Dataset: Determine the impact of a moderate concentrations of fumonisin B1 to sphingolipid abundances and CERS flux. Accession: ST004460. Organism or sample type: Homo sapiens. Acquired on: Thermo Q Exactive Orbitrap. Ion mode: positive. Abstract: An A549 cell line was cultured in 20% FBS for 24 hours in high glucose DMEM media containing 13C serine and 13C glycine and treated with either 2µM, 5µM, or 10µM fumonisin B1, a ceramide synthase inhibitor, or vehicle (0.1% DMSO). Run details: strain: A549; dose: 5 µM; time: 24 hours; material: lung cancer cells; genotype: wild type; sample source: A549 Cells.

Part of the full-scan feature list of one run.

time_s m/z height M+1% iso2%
596 1387.840 4.7e5 80 29
596 1382.884 4.4e5 66 28
596 1365.858 4.3e5 72 32
596 681.391 1.6e5 83 -
597 606.450 2.2e5 48 -
597 689.895 1.8e5 66 -
597 679.405 1.6e5 63 -
597 425.378 1.4e5 - -
597 700.886 1.0e6 84 -
597 414.358 2.4e5 - -
597 460.415 2.1e5 - -
597 1400.764 1.6e5 109 -
597 464.431 1.6e5 - -
598 776.233 8.0e5 60 48
598 711.877 6.5e5 65 -
598 680.889 2.4e5 53 -
598 810.528 1.7e5 - -
598 748.547 1.9e5 - -
598 708.869 1.9e5 - -
599 1377.841 2.1e5 - -
599 508.481 1.9e5 - -
599 796.263 4.3e5 - -
599 647.513 3.1e5 41 -
599 489.467 3.0e5 - -
599 678.904 2.1e5 - -
599 702.391 2.1e5 - -
599 1169.716 1.9e5 - -
599 542.478 1.6e5 - -
600 697.658 1.8e6 44 12
600 429.373 4.2e5 31 -
600 545.491 3.7e5 38 -
600 376.298 3.4e5 39 -
600 524.504 3.0e5 41 -
600 815.484 2.1e5 - -
600 788.526 1.6e5 - -
600 713.381 1.4e5 - -
600 370.355 1.4e5 - -
600 507.477 6.5e5 - -
600 303.304 3.5e5 - -
600 355.368 2.5e5 - -
600 529.459 2.3e5 - -
600 425.339 2.3e5 - -
600 1006.662 2.2e5 77 -
600 547.472 2.1e5 - -
600 1066.543 1.8e5 - -
600 355.070 1.8e5 - -
600 540.535 1.4e5 - -
600 369.384 1.4e5 - -
601 385.274 1.5e6 32 -
601 531.475 1.5e6 31 8
601 744.562 1.4e6 38 15
601 766.544 6.8e5 47 -
601 568.530 2.8e5 42 -
601 550.519 2.0e5 - -
601 846.828 2.0e5 - -
601 646.474 1.8e5 - -
601 520.509 1.6e5 - -
601 761.589 1.5e5 - -
601 1153.722 1.5e6 71 38
601 1175.704 8.1e5 69 40
601 526.520 5.8e5 25 -
601 385.346 2.9e5 - -
601 446.399 2.1e5 - -
601 1197.686 2.1e5 - -
601 367.336 1.7e5 - -
601 491.482 1.5e5 - -
602 509.493 3.2e5 - -
602 1170.748 1.5e5 - -
602 427.378 1.5e5 - -
602 788.297 3.0e5 - -
602 449.360 2.2e5 - -
603 577.519 1.6e5 - -
604 650.476 1.7e5 - -
605 1229.738 2.1e5 77 -
605 750.565 1.8e5 61 -
605 822.516 1.4e6 42 12
605 800.534 7.0e5 48 14
605 844.498 4.4e5 51 -
605 601.517 1.7e5 - -
605 927.455 1.6e5 51 -
605 1711.008 1.4e5 51 -
606 817.560 1.2e6 41 12
606 911.482 1.1e6 50 -
606 831.496 6.8e5 57 20
606 1756.006 1.7e5 81 55
606 579.535 1.5e5 - -
606 905.474 2.5e5 53 -
606 969.440 2.0e5 - -
607 581.525 1.7e5 - -
607 541.531 1.6e5 47 -
608 747.495 9.6e5 40 -
608 769.477 3.8e5 - -
608 865.500 3.3e5 49 -
608 843.519 1.5e5 73 -
608 825.507 2.3e5 49 -
608 724.507 1.6e5 - -
609 860.544 3.7e5 53 -
609 1358.817 2.2e5 75 59
609 1375.844 3.3e5 65 65
609 1380.799 3.3e5 74 61
